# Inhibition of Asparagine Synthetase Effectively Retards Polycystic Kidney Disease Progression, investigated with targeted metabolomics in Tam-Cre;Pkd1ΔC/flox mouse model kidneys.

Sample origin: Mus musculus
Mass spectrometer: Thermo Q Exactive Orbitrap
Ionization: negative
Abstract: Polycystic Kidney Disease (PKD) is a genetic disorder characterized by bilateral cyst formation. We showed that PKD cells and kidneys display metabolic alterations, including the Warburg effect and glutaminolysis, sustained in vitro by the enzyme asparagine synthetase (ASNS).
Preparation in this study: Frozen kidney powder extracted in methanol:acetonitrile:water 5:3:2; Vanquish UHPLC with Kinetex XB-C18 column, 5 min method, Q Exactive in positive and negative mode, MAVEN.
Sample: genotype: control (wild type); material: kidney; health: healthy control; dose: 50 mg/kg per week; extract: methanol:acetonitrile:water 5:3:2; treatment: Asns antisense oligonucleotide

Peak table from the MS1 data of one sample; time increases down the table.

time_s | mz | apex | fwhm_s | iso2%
144 | 211.170 | 1.3e5 | 2 | -
144 | 169.051 | 1.0e5 | 2 | -
144 | 160.038 | 9.3e4 | 2 | -
144 | 677.449 | 7.9e4 | 1 | -
144 | 366.222 | 8.6e5 | 1 | -
144 | 83.025 | 5.4e5 | 2 | -
145 | 295.228 | 2.1e5 | 2 | -
145 | 847.549 | 1.9e5 | 8 | -
145 | 297.280 | 1.3e5 | 5 | -
145 | 134.047 | 1.2e5 | 4 | -
145 | 589.337 | 8.6e4 | 5 | -
145 | 178.067 | 2.1e5 | 2 | -
145 | 315.254 | 1.1e5 | 2 | -
145 | 819.550 | 1.1e5 | 23 | -
145 | 66.010 | 8.1e4 | 9 | -
145 | 313.165 | 8.1e4 | 11 | -
145 | 351.195 | 7.4e4 | 5 | -
146 | 366.222 | 8.6e5 | 4 | -
146 | 95.280 | 4.1e5 | 2 | -
146 | 375.308 | 1.9e5 | 4 | -
146 | 95.392 | 1.6e5 | 2 | -
146 | 746.506 | 1.6e5 | 4 | -
146 | 299.223 | 1.2e5 | 2 | -
146 | 172.991 | 9.7e4 | 8 | -
146 | 762.507 | 9.1e4 | 3 | -
146 | 405.286 | 8.5e4 | 8 | -
146 | 500.234 | 5.0e5 | 1 | -
146 | 249.186 | 4.4e5 | 1 | -
146 | 180.034 | 2.9e5 | 17 | -
146 | 98.171 | 1.9e5 | 3 | -
146 | 579.481 | 1.1e5 | 1 | -
146 | 192.083 | 9.0e4 | 7 | -
146 | 369.259 | 8.1e4 | 3 | -
146 | 80.917 | 6.3e5 | 95 | -
146 | 213.186 | 2.4e5 | 2 | -
146 | 194.906 | 2.1e5 | 21 | -
146 | 923.494 | 1.1e5 | 3 | -
146 | 136.893 | 8.2e4 | 5 | -
146 | 134.897 | 7.3e4 | 2 | -
146 | 100.926 | 7.1e4 | 7 | -
146 | 673.563 | 3.3e5 | 1 | -
146 | 607.443 | 1.1e5 | 1 | -
146 | 98.283 | 1.0e5 | 2 | -
146 | 333.220 | 1.0e5 | 3 | -
147 | 299.259 | 8.5e5 | 2 | -
147 | 361.187 | 2.8e5 | 1 | -
147 | 301.166 | 2.1e5 | 1 | -
147 | 285.083 | 8.8e4 | 7 | -
147 | 417.303 | 7.4e4 | 7 | -
147 | 688.581 | 7.4e4 | 2 | -
147 | 99.926 | 5.5e5 | 2 | -
147 | 160.937 | 2.7e5 | 8 | -
147 | 337.143 | 1.7e5 | 1 | -
147 | 347.172 | 1.5e5 | 1 | -
147 | 724.988 | 9.5e4 | 3 | -
147 | 808.513 | 9.4e4 | 2 | -
147 | 618.485 | 8.6e4 | 5 | -
147 | 455.276 | 8.5e4 | 2 | -
147 | 145.051 | 2.3e5 | 2 | -
147 | 903.525 | 1.7e5 | 1 | -
147 | 203.056 | 8.3e4 | 4 | -
147 | 297.244 | 8.8e5 | 2 | -
147 | 873.565 | 4.4e5 | 2 | -
147 | 745.503 | 3.1e5 | 5 | -
147 | 627.539 | 1.6e5 | 2 | -
147 | 848.552 | 1.4e5 | 1 | -
147 | 671.466 | 1.0e5 | 6 | -
147 | 307.200 | 9.4e4 | 4 | -
147 | 806.497 | 8.9e4 | 6 | -
147 | 144.923 | 7.7e4 | 5 | -
148 | 447.064 | 8.2e5 | 1 | 21
148 | 85.725 | 1.9e5 | 2 | -
148 | 871.444 | 1.3e5 | 1 | -
148 | 534.354 | 1.3e5 | 4 | -
148 | 146.035 | 1.2e5 | 7 | -
148 | 213.077 | 1.0e5 | 19 | -
148 | 512.290 | 8.3e4 | 8 | -
148 | 287.114 | 7.9e4 | 9 | -
148 | 723.478 | 7.7e4 | 4 | -
148 | 469.283 | 1.8e5 | 5 | -
148 | 327.180 | 9.9e4 | 5 | -
148 | 452.295 | 8.6e4 | 4 | -
148 | 83.025 | 4.1e5 | 1 | -
148 | 375.278 | 1.6e5 | 3 | -
149 | 269.212 | 3.1e5 | 2 | -
149 | 131.035 | 1.1e5 | 7 | -
149 | 429.286 | 1.9e5 | 1 | -
149 | 341.270 | 1.9e5 | 1 | -
149 | 241.072 | 1.4e5 | 3 | -
149 | 199.061 | 9.1e4 | 9 | -
149 | 299.202 | 9.5e5 | 1 | -
149 | 629.497 | 5.3e5 | 1 | -
149 | 369.301 | 2.2e5 | 2 | -
149 | 605.406 | 1.5e5 | 4 | -
150 | 555.481 | 6.1e5 | 1 | -
150 | 531.391 | 1.5e5 | 2 | -
150 | 387.294 | 9.9e4 | 13 | -
150 | 271.228 | 4.2e5 | 2 | -
150 | 221.082 | 9.2e4 | 5 | -
150 | 467.232 | 8.1e4 | 5 | -
150 | 836.545 | 7.5e4 | 3 | -
150 | 313.238 | 7.2e4 | 3 | -
150 | 798.537 | 2.5e5 | 3 | -
150 | 159.942 | 2.2e5 | 9 | -
150 | 136.863 | 1.5e5 | 1 | -
150 | 347.260 | 1.4e5 | 2 | -
150 | 829.579 | 1.2e5 | 6 | -
150 | 215.056 | 1.2e5 | 9 | -
150 | 539.326 | 9.8e4 | 12 | -
150 | 313.079 | 9.7e4 | 18 | -
150 | 793.535 | 8.8e4 | 5 | -
150 | 614.563 | 8.4e4 | 3 | -
150 | 273.134 | 8.1e4 | 5 | -
150 | 588.342 | 8.1e4 | 2 | -
150 | 108.423 | 7.9e4 | 11 | -
150 | 227.015 | 7.8e4 | 11 | -
150 | 787.533 | 7.2e4 | 4 | -
151 | 366.222 | 6.8e5 | 5 | -
151 | 528.273 | 2.8e5 | 3 | -
151 | 375.309 | 1.9e5 | 5 | -
151 | 526.294 | 1.0e5 | 3 | -
151 | 500.720 | 8.0e4 | 2 | -
151 | 169.087 | 7.4e4 | 4 | -
151 | 367.272 | 1.1e5 | 3 | -
151 | 389.335 | 1.0e5 | 9 | -
151 | 309.174 | 7.5e4 | 5 | -
151 | 83.025 | 5.2e5 | 1 | -
151 | 797.534 | 3.5e5 | 3 | -
151 | 130.944 | 2.4e5 | 6 | -
151 | 392.317 | 2.4e5 | 32 | -
151 | 612.386 | 1.2e5 | 15 | -
151 | 631.513 | 1.0e5 | 1 | -
151 | 103.040 | 9.7e4 | 17 | -
151 | 536.406 | 9.2e4 | 15 | -
151 | 301.217 | 6.9e5 | 1 | -
151 | 564.344 | 2.9e5 | 1 | -
151 | 166.994 | 2.5e5 | 54 | -
151 | 120.032 | 1.9e5 | 31 | -
151 | 476.278 | 1.7e5 | 5 | -
151 | 469.293 | 1.0e5 | 6 | -
151 | 75.009 | 8.5e4 | 6 | -
151 | 529.277 | 8.4e4 | 2 | -
151 | 114.020 | 7.3e4 | 6 | -
151 | 243.124 | 7.3e4 | 3 | -
152 | 313.218 | 1.4e5 | 1 | -
152 | 807.502 | 1.2e5 | 4 | -
152 | 923.493 | 8.0e4 | 4 | -
152 | 892.608 | 7.6e4 | 3 | -
152 | 443.260 | 7.4e4 | 4 | -
152 | 585.363 | 7.1e4 | 3 | -
152 | 239.060 | 7.5e5 | 2 | -
152 | 251.202 | 4.8e5 | 2 | -
152 | 437.291 | 2.7e5 | 1 | -
152 | 223.028 | 2.2e5 | 2 | -
152 | 165.041 | 1.7e5 | 3 | -
152 | 266.151 | 1.2e5 | 19 | -
152 | 240.059 | 1.2e5 | 2 | -
152 | 229.072 | 8.6e4 | 13 | -
152 | 600.204 | 1.9e5 | 4 | -
152 | 375.309 | 1.7e5 | 4 | -
152 | 474.388 | 1.6e5 | 7 | -
152 | 581.497 | 1.6e5 | 2 | -
152 | 926.522 | 1.3e5 | 8 | -
152 | 327.254 | 1.2e5 | 3 | -
152 | 343.995 | 1.2e5 | 19 | -
152 | 487.268 | 1.0e5 | 15 | -
152 | 127.040 | 8.9e4 | 4 | -
152 | 589.336 | 7.9e4 | 8 | -
153 | 99.926 | 6.5e5 | 6 | -
153 | 134.865 | 4.1e5 | 38 | -
153 | 194.049 | 1.1e5 | 6 | -
153 | 128.035 | 8.8e4 | 19 | -
153 | 543.481 | 6.7e5 | 2 | -
153 | 627.539 | 1.1e5 | 3 | -
153 | 702.597 | 1.0e5 | 14 | -
153 | 117.056 | 9.6e4 | 14 | -
153 | 117.019 | 9.1e4 | 7 | -
153 | 383.317 | 8.7e4 | 2 | -
153 | 369.259 | 8.3e4 | 7 | -
153 | 227.093 | 8.0e4 | 6 | -
153 | 823.550 | 7.0e5 | 3 | 18
153 | 375.278 | 1.9e5 | 9 | -
153 | 787.511 | 1.3e5 | 11 | -
153 | 688.581 | 1.0e5 | 3 | -
153 | 841.579 | 9.1e4 | 8 | -
153 | 725.996 | 8.5e4 | 2 | -
154 | 339.290 | 3.8e5 | 2 | -
154 | 187.098 | 2.3e5 | 2 | -
154 | 375.281 | 1.4e5 | 2 | -
154 | 65.015 | 7.6e4 | 9 | -
154 | 365.272 | 7.6e4 | 4 | -
154 | 443.301 | 1.3e5 | 4 | -
154 | 487.206 | 9.8e4 | 4 | -
154 | 868.543 | 8.8e4 | 3 | -
154 | 404.292 | 8.4e4 | 4 | -
154 | 783.501 | 7.5e4 | 9 | -
154 | 99.926 | 5.2e5 | 1 | -
154 | 437.291 | 2.4e5 | 2 | -
154 | 325.079 | 2.7e5 | 2 | -
154 | 423.275 | 2.4e5 | 1 | -
